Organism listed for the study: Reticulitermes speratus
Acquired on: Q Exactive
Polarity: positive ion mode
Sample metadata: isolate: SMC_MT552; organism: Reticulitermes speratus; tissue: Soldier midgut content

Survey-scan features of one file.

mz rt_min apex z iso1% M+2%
228.1958 2.58 6.5e4 - - -
304.3025 2.58 5.3e4 - - -
232.1906 2.58 3.3e4 - - -
247.0864 2.58 2.6e4 - - -
239.1431 2.61 4.3e4 - - -
246.1700 2.61 3.7e4 - - -
229.1434 2.61 3.5e4 - - -
304.2767 2.61 2.9e4 - - -
359.9936 2.61 2.5e4 - - -
794.3247 2.61 2.2e4 - - -
285.2062 2.64 6.3e4 - - -
222.1700 2.64 5.7e4 - - -
232.1543 2.64 3.5e4 - - -
239.1639 2.64 2.6e4 - - -
379.7504 2.64 2.6e4 - - -
272.1858 2.64 2.6e4 - - -
414.2695 2.64 2.5e4 - - -
232.1404 2.64 2.5e4 - - -
223.0965 2.68 1.1e5 1 19 -
304.2336 2.68 1.1e5 - - -
328.9149 2.68 8.9e4 - - -
685.2040 2.68 8.0e4 - - -
318.2275 2.68 7.2e4 - - -
305.2158 2.68 7.2e4 - - -
330.9154 2.68 5.7e4 - - -
446.2912 2.68 4.9e4 - - -
433.8780 2.68 2.8e4 - - -
382.8377 2.68 2.8e4 - - -
388.8438 2.68 2.8e4 - - -
236.1129 2.68 2.5e4 - - -
228.0555 2.68 2.5e4 - - -
612.1826 2.73 1.2e5 1 44 -
423.7768 2.73 7.0e4 - - -
304.2716 2.73 5.1e4 - - -
304.1858 2.73 4.7e4 - - -
406.8168 2.73 3.0e4 - - -
368.8848 2.73 2.7e4 - - -
320.8683 2.73 2.3e4 - - -
243.0429 2.73 2.2e4 - - -
235.1904 2.73 2.2e4 - - -
